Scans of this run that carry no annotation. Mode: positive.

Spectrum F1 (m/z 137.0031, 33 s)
peaks = [(95.0081, 100), (86.9932, 90), (104.0142, 62), (77.9883, 40), (95.9980, 39), (116.0061, 28), (86.0017, 25), (99.0034, 11), (125.0105, 9), (97.0032, 7), (108.9631, 6), (90.0047, 5), (95.9766, 3), (84.9260, 3), (102.9559, 3), (87.9983, 3), (108.9829, 3)]

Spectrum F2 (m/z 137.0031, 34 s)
peaks = [(86.9924, 100), (95.0090, 88), (95.9987, 52), (104.0149, 44), (77.9875, 23), (102.9492, 17), (116.0049, 16), (86.0009, 15), (97.0052, 10), (76.9981, 9), (125.0107, 8), (87.9988, 7), (107.0003, 6), (86.0510, 5), (108.0093, 5), (118.9467, 4), (103.9543, 4), (98.9464, 4)]

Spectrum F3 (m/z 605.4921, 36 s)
peaks = [(170.9577, 100), (545.4891, 80), (152.9464, 55), (188.9676, 23), (155.9339, 22), (545.9913, 21), (575.4869, 15), (247.9317, 13), (137.9241, 11), (565.9601, 10), (168.9625, 9), (536.4874, 8), (172.9541, 8), (566.4833, 7), (321.9276, 7), (546.4880, 6), (171.9597, 6), (489.4732, 6)]

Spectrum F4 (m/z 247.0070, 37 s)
peaks = [(159.0076, 100), (187.0020, 57), (186.9275, 41), (143.9828, 39), (143.0133, 37), (168.9910, 35), (171.9045, 33), (125.0014, 21), (153.8948, 20), (140.9957, 17), (168.9215, 12), (171.9798, 9), (90.9033, 8), (108.9133, 7), (126.9261, 5), (189.9136, 5), (97.0088, 5), (160.0089, 5)]

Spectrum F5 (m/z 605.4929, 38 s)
peaks = [(170.9580, 100), (545.4895, 74), (152.9466, 48), (155.9353, 23), (188.9685, 21), (545.9893, 18), (575.4909, 15), (565.9627, 14), (546.4810, 12), (536.4875, 11), (123.9936, 11), (545.9535, 10), (137.9223, 8), (153.9463, 7), (171.9567, 7), (527.4744, 7), (173.9442, 7), (245.9392, 6)]

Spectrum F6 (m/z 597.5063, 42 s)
peaks = [(528.4907, 100), (529.0085, 39), (152.9480, 32), (519.5039, 30), (395.4738, 26), (170.9551, 25), (507.4927, 22), (154.9886, 20), (247.9369, 20), (472.5065, 18), (433.9474, 18), (537.5024, 16), (545.4865, 16), (340.9214, 15), (137.9676, 14), (545.9634, 14), (565.9537, 14), (451.4911, 13)]

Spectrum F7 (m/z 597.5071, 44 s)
peaks = [(528.4981, 100), (519.4887, 52), (498.4854, 29), (170.9566, 28), (537.4991, 26), (136.9729, 25), (473.4906, 24), (565.9634, 23), (529.0018, 19), (254.9670, 18), (152.9454, 17), (451.4937, 15), (545.4681, 15), (507.5059, 13), (256.9689, 13), (173.9489, 13), (529.4920, 12), (106.0371, 12)]

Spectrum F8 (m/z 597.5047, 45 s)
peaks = [(528.4974, 100), (170.9574, 22), (519.4974, 21), (537.4988, 17), (507.5083, 15), (154.9820, 14), (528.9966, 14), (545.4876, 14), (565.9601, 12), (529.5000, 11), (519.9866, 6), (528.7644, 6), (321.9275, 5), (498.4811, 5), (499.2200, 5), (566.9453, 5), (170.9219, 5), (529.9948, 5)]

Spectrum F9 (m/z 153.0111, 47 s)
peaks = [(97.0079, 100), (101.0129, 50), (141.0152, 50), (140.9816, 43), (78.9960, 36), (108.9906, 21), (123.0085, 20), (109.0083, 14), (118.0190, 13), (132.0139, 13), (90.9790, 13), (79.0209, 13), (106.9776, 9), (141.9911, 9), (123.9790, 8), (110.0198, 8), (142.9933, 7), (90.9467, 6)]

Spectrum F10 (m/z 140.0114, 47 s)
peaks = [(97.0072, 100), (99.0011, 56), (78.9985, 27), (124.9629, 23), (88.9890, 22), (117.0116, 17), (106.9656, 14), (120.9897, 9), (80.9883, 9), (79.0912, 9), (127.9547, 8), (80.9744, 8), (109.0111, 8), (75.9539, 8), (123.9786, 7), (125.9736, 7), (81.0057, 7), (116.9880, 6)]

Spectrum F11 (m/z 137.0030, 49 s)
peaks = [(95.9984, 100), (86.9925, 77), (104.0136, 63), (95.0087, 56), (77.9875, 51), (116.0039, 26), (85.9997, 15), (97.0066, 14), (125.0099, 11), (87.9292, 8), (76.9980, 7), (102.9524, 6), (108.0107, 6), (89.9438, 6), (87.0955, 6), (105.0062, 5), (90.9238, 5), (109.0118, 5)]

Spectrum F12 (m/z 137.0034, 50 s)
peaks = [(95.0092, 100), (86.9928, 81), (96.0005, 48), (77.9875, 33), (104.0150, 26), (86.0026, 16), (108.0099, 14), (87.9966, 8), (116.0038, 8), (97.0065, 7), (78.9862, 7), (85.9430, 5), (78.0126, 5), (129.0113, 4), (77.0006, 4), (119.9893, 4), (131.0120, 4), (78.0813, 4)]

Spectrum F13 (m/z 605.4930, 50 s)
peaks = [(170.9581, 100), (545.4894, 75), (152.9476, 56), (545.9886, 25), (155.9351, 24), (188.9711, 15), (575.4908, 14), (565.9677, 11), (173.9455, 11), (247.9325, 10), (566.4896, 9), (536.4858, 8), (137.9230, 8), (489.4804, 7), (168.9612, 6), (150.9513, 6), (123.9935, 6), (153.9375, 6)]

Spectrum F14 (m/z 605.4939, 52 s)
peaks = [(170.9578, 100), (545.4890, 84), (152.9485, 61), (155.9354, 27), (545.9916, 18), (247.9343, 18), (188.9659, 17), (172.9545, 13), (575.4890, 13), (566.4887, 12), (536.4893, 11), (168.9601, 10), (137.9238, 10), (565.9647, 10), (321.9281, 10), (527.4791, 9), (545.9595, 8), (546.4868, 7)]

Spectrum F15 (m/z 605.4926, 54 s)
peaks = [(170.9581, 100), (545.4879, 89), (152.9465, 54), (155.9334, 24), (545.9922, 20), (188.9681, 19), (575.4939, 17), (137.9260, 13), (95.0091, 12), (565.9629, 11), (546.4849, 10), (150.9534, 10), (566.4835, 9), (536.4808, 8), (247.9308, 8), (321.9288, 8), (173.9469, 7), (171.9642, 7)]

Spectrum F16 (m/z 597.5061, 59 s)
peaks = [(528.4990, 100), (545.9569, 22), (528.9981, 22), (519.4911, 17), (529.4955, 15), (520.0108, 10), (172.9957, 8), (520.9855, 8), (170.9549, 7), (152.9461, 7), (499.0020, 7), (453.9555, 7), (545.4950, 7), (507.5028, 7), (131.9619, 7), (498.4870, 7), (525.2287, 6), (171.9603, 6)]

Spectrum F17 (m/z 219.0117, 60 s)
peaks = [(159.0074, 100), (143.9845, 76), (140.9964, 31), (125.9725, 23), (200.9987, 17), (219.0103, 16), (196.9588, 11), (97.0050, 9), (123.0342, 7), (158.9566, 7), (80.9919, 5), (99.0048, 5), (79.0152, 5), (134.9537, 5), (188.9841, 4), (78.9962, 4), (200.9572, 4), (144.9664, 4)]

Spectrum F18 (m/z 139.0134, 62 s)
peaks = [(97.0073, 100), (78.9968, 52), (99.0019, 15), (104.9614, 15), (76.9604, 14), (122.9678, 14), (120.9857, 11), (125.9582, 9), (124.9640, 8), (79.0206, 7), (90.9491, 5), (115.0155, 4), (100.9980, 4), (88.0009, 4), (127.0042, 4), (123.9678, 3)]

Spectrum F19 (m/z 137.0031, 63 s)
peaks = [(95.0087, 100), (95.9982, 97), (104.0151, 81), (86.9930, 65), (86.0056, 41), (77.9872, 41), (116.0058, 34), (87.9305, 18), (97.0060, 13), (102.9511, 12), (86.1143, 9), (107.0029, 8), (118.9453, 6), (76.9926, 6), (96.1016, 6), (109.9852, 6), (85.9628, 6), (107.0600, 6)]

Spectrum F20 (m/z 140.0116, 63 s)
peaks = [(97.0084, 100), (125.9731, 38), (124.9639, 37), (99.0052, 25), (78.9967, 25), (117.0182, 15), (122.9714, 14), (91.9935, 13), (79.0242, 12), (104.0129, 9), (118.0162, 9), (97.9918, 9), (110.0055, 8), (80.9949, 7), (104.9757, 7), (124.9997, 7), (106.9694, 7), (135.0146, 7)]

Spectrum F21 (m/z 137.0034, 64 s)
peaks = [(95.9986, 100), (86.9927, 69), (95.0100, 42), (104.0130, 41), (86.0035, 34), (77.9879, 32), (125.0047, 19), (102.9528, 14), (116.0107, 13), (87.0724, 11), (79.0244, 11), (99.0060, 8), (88.0004, 8), (94.9725, 7), (118.9927, 7), (129.0056, 7), (98.9546, 7), (113.0195, 7)]

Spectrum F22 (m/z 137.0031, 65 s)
peaks = [(95.0088, 100), (95.9975, 91), (86.9936, 84), (104.0131, 63), (86.0034, 41), (77.9871, 30), (97.0017, 15), (99.0044, 12), (98.9901, 11), (102.9523, 11), (87.9920, 11), (108.0100, 11), (79.0228, 10), (116.0068, 7), (109.9188, 7), (127.0071, 6), (87.0696, 6), (125.0084, 6)]

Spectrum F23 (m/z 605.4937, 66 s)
peaks = [(170.9586, 100), (545.4879, 80), (152.9477, 52), (545.9951, 24), (155.9336, 17), (172.9552, 11), (188.9674, 10), (173.9453, 10), (321.9313, 9), (575.4915, 9), (247.9373, 8), (137.9259, 8), (565.9729, 8), (566.9614, 6), (566.4935, 6), (527.4764, 6), (433.9489, 5), (246.9152, 5)]

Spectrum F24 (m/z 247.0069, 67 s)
peaks = [(159.0073, 100), (187.0025, 76), (143.9835, 47), (186.9275, 40), (143.0110, 34), (168.9937, 32), (171.9033, 29), (140.9967, 19), (168.9208, 16), (125.0021, 15), (153.8946, 14), (90.9033, 11), (125.9726, 9), (108.9140, 8), (171.9762, 8), (160.0097, 6), (84.9570, 5), (189.9126, 5)]

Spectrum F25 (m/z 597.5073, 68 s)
peaks = [(528.4959, 100), (170.9584, 18), (565.9641, 14), (545.9694, 10), (566.9515, 9), (451.4962, 9), (173.0060, 8), (545.4891, 7), (575.4843, 7), (152.9458, 7), (247.9273, 7), (154.9865, 7), (520.5156, 6), (136.9781, 6), (537.5068, 6), (528.9849, 5), (442.4805, 5), (172.9545, 5)]

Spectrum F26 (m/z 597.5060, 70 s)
peaks = [(528.4949, 100), (519.4936, 51), (136.9756, 32), (545.9546, 25), (529.0046, 23), (529.4897, 20), (442.4941, 15), (489.4884, 13), (565.9806, 12), (170.9568, 12), (453.9500, 10), (451.4904, 9), (537.5024, 9), (154.9853, 8), (498.4984, 8), (95.0108, 8), (247.9222, 8), (256.9739, 8)]

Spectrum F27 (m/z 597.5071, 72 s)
peaks = [(528.4976, 100), (519.4919, 44), (170.9584, 31), (528.9966, 20), (442.4812, 17), (498.4892, 17), (499.0013, 16), (519.9683, 12), (528.0892, 11), (340.9303, 10), (433.9520, 10), (152.9469, 10), (565.9695, 9), (431.9434, 9), (154.9856, 9), (545.4911, 8), (136.9733, 8), (529.7338, 8)]

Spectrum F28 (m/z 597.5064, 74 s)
peaks = [(528.4942, 100), (519.5020, 36), (519.4710, 30), (154.9838, 30), (498.4918, 19), (498.7483, 17), (545.4971, 16), (528.9866, 16), (136.9809, 15), (507.4966, 15), (442.4811, 14), (170.9585, 14), (529.9874, 13), (529.5033, 13), (95.0115, 13), (451.4989, 13), (321.9238, 11), (537.4869, 10)]

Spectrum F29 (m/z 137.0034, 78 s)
peaks = [(95.0092, 100), (86.9928, 60), (77.9900, 50), (95.9995, 36), (116.0045, 20), (104.0144, 18), (86.0043, 14), (118.9949, 9), (78.0434, 9), (86.9716, 8), (88.9706, 8), (77.9658, 7), (87.9295, 7), (99.0054, 7), (125.0098, 7), (103.9247, 7), (87.9995, 6), (78.9751, 6)]

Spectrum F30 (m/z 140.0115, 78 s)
peaks = [(97.0083, 100), (99.0016, 68), (78.9967, 53), (125.0025, 35), (124.9726, 27), (90.9890, 23), (110.0863, 19), (117.0115, 16), (110.0121, 14), (122.9580, 13), (88.9612, 13), (80.9927, 12), (125.9738, 12), (123.9764, 11), (124.9342, 10), (127.9499, 7), (125.9514, 6)]

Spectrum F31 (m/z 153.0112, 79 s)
peaks = [(97.0066, 100), (78.9968, 49), (104.9932, 32), (141.0159, 28), (110.0186, 26), (109.0119, 24), (140.9798, 14), (101.0124, 11), (114.0030, 11), (127.0027, 10), (90.9788, 9), (118.0145, 9), (90.9464, 9), (72.9370, 9), (79.0195, 9), (123.0109, 9), (107.9820, 7), (141.9870, 7)]

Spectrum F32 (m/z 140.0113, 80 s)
peaks = [(97.0084, 100), (78.9969, 56), (99.0058, 55), (124.9658, 51), (110.0088, 40), (125.9748, 32), (108.9955, 20), (79.0204, 19), (118.0092, 12), (108.9703, 11), (119.0144, 10), (98.9848, 9), (127.9549, 8), (96.9798, 7), (80.9906, 7), (96.8774, 7), (123.9134, 7), (124.9434, 5)]

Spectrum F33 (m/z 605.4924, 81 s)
peaks = [(545.4883, 100), (170.9578, 96), (152.9474, 57), (155.9339, 27), (545.9885, 21), (188.9678, 20), (173.9467, 16), (575.4852, 16), (536.4818, 14), (566.4847, 13), (247.9321, 12), (171.9585, 11), (546.4953, 10), (566.9783, 10), (150.9506, 10), (168.9642, 9), (153.0083, 8), (575.9971, 7)]

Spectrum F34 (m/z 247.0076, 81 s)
peaks = [(159.0081, 100), (187.0015, 70), (168.9928, 42), (186.9275, 41), (143.0128, 40), (143.9836, 38), (153.8921, 34), (171.9050, 25), (140.9962, 16), (125.0010, 16), (108.9125, 11), (90.9040, 10), (168.9205, 9), (125.9730, 7), (157.0118, 7), (97.0064, 6), (204.9402, 5), (189.9119, 5)]

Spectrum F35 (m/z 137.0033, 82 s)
peaks = [(86.9936, 100), (95.9986, 74), (95.0084, 67), (104.0134, 42), (86.0030, 24), (108.0159, 13), (77.9864, 10), (118.0010, 9), (97.0062, 8), (91.9830, 4), (87.9294, 4)]

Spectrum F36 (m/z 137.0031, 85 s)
peaks = [(95.0096, 100), (104.0144, 99), (95.9983, 70), (86.9933, 67), (77.9870, 31), (86.0035, 27), (116.0032, 25), (97.0059, 20), (87.9280, 18), (95.1032, 15), (119.9208, 11), (71.9643, 11), (86.0672, 9), (108.0148, 9), (111.0041, 8), (72.9922, 8), (125.0142, 7), (74.9709, 6)]

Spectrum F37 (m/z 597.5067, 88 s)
peaks = [(528.4989, 100), (528.9911, 33), (519.4943, 24), (451.5081, 9), (545.4917, 8), (565.9812, 8), (498.4909, 7), (172.9944, 7), (519.7196, 6), (537.5004, 6), (528.7408, 6), (507.5016, 5), (170.9565, 5), (395.4870, 5), (515.9235, 4), (149.9710, 4), (481.4941, 4), (442.4655, 4)]

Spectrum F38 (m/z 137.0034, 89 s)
peaks = [(95.0077, 100), (95.9988, 43), (104.0127, 37), (86.9938, 33), (77.9859, 18), (86.0056, 15), (116.0070, 10), (79.0224, 6), (76.9970, 6), (125.0104, 6), (77.9668, 5), (97.0088, 4), (116.9956, 4), (72.9310, 4), (96.9972, 4), (120.9615, 4), (96.1259, 3), (99.0029, 3)]

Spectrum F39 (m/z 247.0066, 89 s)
peaks = [(159.0078, 100), (187.0017, 56), (171.9047, 44), (143.0118, 38), (143.9831, 24), (186.9283, 23), (168.9902, 20), (168.9188, 19), (125.0021, 17), (140.9955, 16), (153.8939, 14), (90.9041, 9), (189.9136, 7), (125.9723, 7), (109.9762, 6), (108.9152, 6), (173.8986, 6), (142.9760, 5)]

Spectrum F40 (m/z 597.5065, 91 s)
peaks = [(528.4974, 100), (529.0035, 33), (537.5011, 18), (529.4956, 13), (519.5037, 12), (545.9775, 12), (566.9746, 11), (154.9892, 10), (498.4980, 9), (520.5075, 8), (136.9798, 8), (229.9514, 8), (321.9252, 8), (156.9883, 7), (565.9621, 7), (442.4825, 6), (472.4790, 6), (507.4951, 6)]

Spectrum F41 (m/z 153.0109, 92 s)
peaks = [(97.0078, 100), (78.9968, 47), (141.0157, 33), (140.9812, 27), (110.0195, 23), (139.0024, 21), (132.0145, 16), (108.9888, 16), (104.9944, 15), (79.0197, 15), (122.9669, 11), (123.0081, 10), (101.0121, 10), (106.9727, 10), (90.9721, 7), (142.9947, 6), (104.9585, 6), (100.9887, 6)]

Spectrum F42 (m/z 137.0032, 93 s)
peaks = [(95.0091, 100), (95.9986, 92), (86.9932, 86), (104.0146, 44), (116.0071, 37), (86.0017, 22), (77.9885, 16), (125.0145, 8), (104.9659, 8), (87.9285, 7), (120.9626, 7), (97.0046, 7), (76.9981, 6), (77.9626, 6), (108.9980, 5), (71.9867, 5), (78.0125, 4), (109.9892, 4)]

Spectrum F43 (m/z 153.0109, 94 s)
peaks = [(97.0070, 100), (78.9964, 53), (110.0192, 38), (108.9899, 32), (140.9782, 27), (141.0163, 24), (101.0138, 23), (104.9954, 22), (109.0119, 17), (123.0065, 17), (141.9883, 12), (118.0180, 12), (79.0199, 10), (107.9745, 8), (138.9988, 8), (124.0145, 8), (125.9923, 8), (132.0130, 8)]

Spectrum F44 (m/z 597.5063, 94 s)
peaks = [(528.4980, 100), (519.4937, 23), (537.5048, 21), (565.9702, 16), (529.0094, 15), (451.4969, 14), (154.9844, 12), (545.9669, 10), (519.9830, 9), (546.9875, 7), (472.4956, 6), (175.9890, 6), (545.4992, 6), (565.9180, 6), (529.4938, 5), (520.4954, 5), (136.9740, 5), (170.9624, 4)]

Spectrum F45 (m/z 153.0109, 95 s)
peaks = [(97.0077, 100), (78.9967, 63), (141.9880, 33), (110.0176, 27), (141.0183, 27), (140.9814, 26), (101.0169, 24), (123.0101, 23), (118.0155, 23), (90.9759, 16), (104.9958, 16), (79.0193, 13), (109.0075, 11), (150.9642, 9), (118.9935, 8), (104.9740, 8), (106.9706, 8), (109.1126, 7)]

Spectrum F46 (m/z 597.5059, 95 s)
peaks = [(528.5001, 100), (537.5042, 16), (154.9892, 16), (170.9579, 15), (565.9601, 15), (529.5106, 14), (519.4811, 14), (172.9973, 13), (545.9675, 13), (155.9379, 12), (301.9343, 11), (545.4728, 10), (528.9981, 10), (537.9985, 10), (175.9884, 10), (319.9358, 9), (321.9257, 9), (536.4744, 9)]

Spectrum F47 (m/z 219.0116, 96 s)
peaks = [(159.0075, 100), (143.9829, 41), (140.9972, 20), (125.9735, 10), (219.0135, 8), (201.0022, 4), (99.0038, 4), (110.9837, 4), (158.9614, 4), (79.0221, 4), (92.9754, 4), (89.1066, 3), (152.9630, 3), (134.9568, 3), (159.9997, 3), (89.9422, 3), (145.9846, 3), (150.9556, 3)]

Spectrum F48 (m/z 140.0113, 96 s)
peaks = [(97.0069, 100), (99.0027, 41), (124.9674, 28), (119.0140, 26), (78.9985, 23), (122.9704, 21), (131.9961, 17), (101.9921, 15), (100.0079, 15), (88.9928, 13), (110.9857, 13), (110.0098, 12), (106.9529, 10), (137.9486, 10), (117.0130, 9), (109.9131, 9), (79.0205, 8), (127.9891, 7)]

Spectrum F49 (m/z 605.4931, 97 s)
peaks = [(170.9576, 100), (545.4886, 57), (152.9468, 39), (575.4910, 19), (545.9854, 18), (188.9681, 16), (536.4867, 12), (155.9327, 11), (137.9213, 11), (247.9304, 10), (173.9457, 8), (565.9715, 8), (566.4864, 7), (171.9595, 7), (489.4913, 6), (527.4732, 6), (250.9132, 5), (544.5040, 5)]

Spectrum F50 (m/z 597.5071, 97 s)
peaks = [(528.4927, 100), (519.4968, 22), (528.9957, 19), (529.4980, 10), (154.9878, 7), (451.4929, 7), (395.4812, 7), (171.9539, 5), (538.0265, 5), (520.4825, 5), (519.9995, 4), (318.8880, 4), (265.9454, 4), (537.4866, 4), (146.1341, 4), (137.9145, 4), (519.5621, 4), (450.8551, 4)]

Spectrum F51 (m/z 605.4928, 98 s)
peaks = [(170.9580, 100), (545.4864, 85), (152.9469, 64), (188.9678, 31), (545.9892, 30), (155.9341, 25), (546.4801, 16), (575.4991, 14), (565.9595, 11), (536.4894, 9), (544.9851, 9), (566.4814, 8), (527.4758, 8), (489.4850, 7), (173.9431, 7), (150.9526, 6), (123.0032, 6), (320.9163, 6)]

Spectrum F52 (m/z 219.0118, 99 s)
peaks = [(159.0070, 100), (143.9839, 40), (219.0105, 12), (98.9990, 9), (78.9971, 7), (97.0059, 6), (107.9626, 6), (148.0086, 5), (127.9679, 5), (158.9518, 5), (140.9865, 5), (143.9333, 4), (110.9859, 4), (157.0115, 3), (141.9796, 3), (144.9681, 3), (118.9870, 3), (145.9713, 3)]

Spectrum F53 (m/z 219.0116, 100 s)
peaks = [(159.0083, 100), (143.9822, 36), (140.9965, 16), (219.0105, 13), (125.9731, 11), (143.9281, 9), (122.9849, 7), (95.0068, 5), (99.0022, 4), (162.9945, 3)]

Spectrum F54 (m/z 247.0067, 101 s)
peaks = [(159.0064, 100), (187.0017, 76), (143.0127, 64), (186.9288, 56), (168.9923, 53), (171.9038, 43), (125.0015, 41), (168.9187, 25), (140.9954, 23), (153.8926, 22), (143.9848, 21), (189.9189, 17), (90.9051, 15), (204.9403, 13), (99.0013, 11), (185.0022, 8), (108.9128, 5), (192.9640, 5)]

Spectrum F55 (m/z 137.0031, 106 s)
peaks = [(86.9940, 100), (95.0078, 56), (86.0030, 51), (95.9985, 51), (104.0148, 50), (77.9895, 35), (107.9905, 21), (125.0099, 18), (116.0059, 12), (79.0276, 10), (118.9506, 10), (107.0047, 9), (86.9617, 7), (109.0053, 6), (109.9824, 6), (71.0069, 5), (100.9821, 5), (88.0007, 5)]

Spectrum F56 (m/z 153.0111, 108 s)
peaks = [(97.0081, 100), (78.9973, 60), (141.0162, 54), (140.9810, 27), (110.0192, 25), (118.0166, 18), (122.9704, 16), (141.9910, 15), (132.0103, 14), (123.0086, 13), (101.0144, 13), (88.9919, 11), (104.9944, 11), (108.9889, 11), (139.0009, 10), (109.0065, 9), (106.9739, 8), (104.9585, 6)]

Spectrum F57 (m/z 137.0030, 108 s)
peaks = [(95.9972, 100), (86.9941, 78), (95.0089, 74), (104.0147, 38), (77.9889, 27), (86.0050, 15), (97.0050, 11), (79.0192, 9), (70.0506, 6), (99.0060, 6), (76.9985, 5), (75.0970, 5), (78.9912, 5), (79.0781, 4), (80.0123, 4), (98.0006, 4), (78.0127, 4), (87.9957, 4)]

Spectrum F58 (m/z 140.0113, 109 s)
peaks = [(97.0079, 100), (99.0045, 76), (78.9964, 37), (124.9645, 36), (110.0111, 24), (90.9884, 24), (98.0190, 16), (118.0196, 15), (80.9821, 12), (124.9462, 11), (92.9736, 11), (127.9597, 10), (104.9580, 9), (109.9747, 8), (94.9493, 7), (117.0137, 7), (122.9634, 7)]

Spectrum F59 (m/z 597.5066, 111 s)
peaks = [(528.4948, 100), (528.9932, 28), (519.4880, 26), (507.5066, 20), (451.4938, 16), (529.4988, 15), (565.9596, 14), (520.4938, 14), (154.9854, 10), (520.0018, 9), (442.4806, 9), (537.4990, 8), (155.9824, 8), (498.4940, 8), (545.4781, 8), (170.9560, 8), (462.3897, 6), (189.9751, 6)]

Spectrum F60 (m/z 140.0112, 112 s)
peaks = [(97.0054, 100), (99.0035, 58), (78.9976, 44), (124.9635, 38), (88.9929, 37), (117.0135, 26), (80.9952, 22), (110.0131, 20), (127.9550, 19), (125.9720, 12), (122.9887, 11), (116.9669, 11), (118.9944, 10), (86.9693, 10), (97.1309, 10), (95.0065, 10), (92.9946, 10), (86.9880, 10)]

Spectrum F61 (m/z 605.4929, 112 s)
peaks = [(170.9572, 100), (545.4890, 89), (152.9488, 58), (545.9944, 42), (188.9675, 17), (137.9229, 16), (536.4830, 12), (123.9898, 12), (155.9323, 10), (575.4842, 9), (566.4822, 8), (154.9539, 8), (546.5026, 8), (173.9440, 7), (249.9290, 7), (247.9327, 7), (411.9418, 7), (489.4935, 6)]

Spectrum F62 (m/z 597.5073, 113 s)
peaks = [(528.4940, 100), (519.4907, 36), (529.0018, 30), (565.9659, 21), (498.4952, 20), (529.4969, 17), (545.9529, 12), (537.5067, 11), (136.9756, 10), (528.6992, 9), (451.4901, 9), (172.9954, 9), (538.5075, 9), (507.5015, 8), (170.9551, 8), (460.5129, 6), (538.0203, 6), (566.9241, 6)]

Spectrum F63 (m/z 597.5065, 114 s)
peaks = [(528.4966, 100), (528.9985, 22), (519.4919, 19), (507.5090, 18), (565.9641, 17), (519.9927, 16), (537.4987, 13), (451.4916, 13), (136.9732, 11), (498.4762, 11), (170.9586, 10), (154.9829, 9), (529.5150, 9), (442.4847, 8), (152.9465, 7), (171.9623, 7), (453.9765, 6), (321.9324, 5)]

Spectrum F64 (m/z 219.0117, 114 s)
peaks = [(159.0077, 100), (143.9827, 31), (97.0041, 21), (140.9959, 19), (200.9963, 14), (122.9866, 9), (144.9728, 8), (168.9619, 8), (219.0105, 7), (134.9569, 6), (110.9829, 6), (158.9556, 5), (150.9469, 5), (98.8993, 5), (200.0064, 5), (108.9854, 4), (115.0245, 4), (107.9618, 4)]

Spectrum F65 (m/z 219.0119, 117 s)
peaks = [(159.0071, 100), (143.9830, 25), (219.0083, 16), (140.9954, 14), (158.9550, 10), (105.0391, 8), (161.0014, 6), (152.9679, 6), (192.0331, 6), (79.0234, 6), (115.9985, 5), (134.9601, 5), (117.0731, 4), (142.9733, 4), (196.9552, 4), (176.9741, 4), (80.0123, 3), (120.9928, 3)]

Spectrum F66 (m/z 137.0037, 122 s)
peaks = [(95.0088, 100), (96.0000, 83), (104.0136, 48), (86.9935, 46), (77.9880, 34), (86.0024, 33), (116.0050, 14), (108.0080, 11), (97.0062, 7), (89.9992, 7), (116.9979, 5), (86.9614, 5), (78.9783, 5), (107.0007, 5), (69.9869, 5), (100.0066, 5), (91.9593, 4), (88.0000, 4)]

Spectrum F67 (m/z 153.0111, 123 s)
peaks = [(97.0065, 100), (78.9961, 36), (110.0185, 26), (115.0163, 20), (109.0125, 17), (122.9687, 17), (141.0151, 17), (140.9800, 14), (123.0110, 14), (118.0171, 14), (79.0548, 11), (104.9946, 9), (141.9887, 9), (143.9689, 8), (123.9761, 6), (101.0109, 6), (132.0142, 6), (124.9829, 5)]

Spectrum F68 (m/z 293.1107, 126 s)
peaks = [(98.9738, 100), (206.0903, 60), (195.0024, 48), (116.9868, 38), (134.9981, 37), (133.1024, 36), (176.9901, 35), (107.0862, 23), (146.9999, 22), (119.0850, 20), (158.9996, 19), (232.9912, 19), (135.1157, 18), (213.0162, 16), (105.0671, 15), (237.0222, 15), (79.0217, 14), (175.1495, 14)]

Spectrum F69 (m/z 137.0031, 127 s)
peaks = [(95.9983, 100), (95.0088, 99), (86.9928, 78), (104.0145, 77), (77.9875, 40), (116.0068, 35), (86.0052, 26), (125.0102, 13), (100.0009, 11), (108.0094, 11), (120.9648, 11), (97.0042, 11), (113.0414, 8), (90.0872, 7), (77.0068, 7), (119.9186, 7), (74.0130, 6), (116.9927, 6)]

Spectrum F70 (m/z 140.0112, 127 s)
peaks = [(97.0088, 100), (99.0049, 65), (124.9675, 44), (78.9968, 40), (125.9788, 15), (117.0163, 14), (92.9898, 13), (90.9751, 12), (91.9559, 11), (88.0008, 11), (107.9962, 11), (101.9948, 10), (109.0059, 9), (127.9905, 7), (105.9531, 7), (121.0293, 7), (122.9861, 7), (125.0010, 6)]

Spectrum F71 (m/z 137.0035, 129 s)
peaks = [(86.9936, 100), (95.0088, 91), (95.9993, 49), (104.0142, 47), (77.9875, 31), (116.0047, 19), (86.0054, 19), (97.0062, 7), (76.9980, 7), (116.9935, 6), (70.9868, 6), (109.9958, 4), (105.0054, 4), (87.9288, 4), (89.9985, 4), (91.0540, 4), (71.9787, 3), (120.9528, 3)]

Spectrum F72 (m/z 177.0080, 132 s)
peaks = [(95.0090, 100), (104.0145, 71), (96.0053, 35), (86.0031, 30), (116.0054, 29), (86.9944, 24), (117.0032, 23), (105.0125, 20), (125.0107, 16), (87.9984, 14), (126.0091, 13), (97.0038, 12), (108.9953, 11), (118.0000, 9), (76.9983, 8), (146.0086, 8), (106.9983, 7), (147.0051, 7)]

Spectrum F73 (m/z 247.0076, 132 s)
peaks = [(186.9283, 100), (159.0066, 90), (187.0012, 50), (168.9902, 47), (168.9179, 45), (143.9844, 42), (143.0111, 41), (171.9046, 38), (153.8945, 38), (90.9019, 20), (140.9963, 19), (125.0024, 16), (189.9151, 14), (204.9393, 8), (185.0022, 7), (97.0054, 6), (160.0131, 5), (173.8947, 5)]

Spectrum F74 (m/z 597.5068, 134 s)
peaks = [(528.4993, 100), (519.5004, 39), (529.0050, 20), (565.9586, 18), (172.9971, 16), (529.4967, 13), (154.9736, 12), (451.4921, 12), (395.4884, 11), (507.4981, 10), (537.5023, 9), (545.4902, 9), (170.9579, 8), (442.4913, 7), (519.9964, 7), (538.4988, 7), (453.9671, 6), (175.9964, 6)]

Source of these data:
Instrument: Maxis II HD Bruker q-TOF
Run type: standard
Title: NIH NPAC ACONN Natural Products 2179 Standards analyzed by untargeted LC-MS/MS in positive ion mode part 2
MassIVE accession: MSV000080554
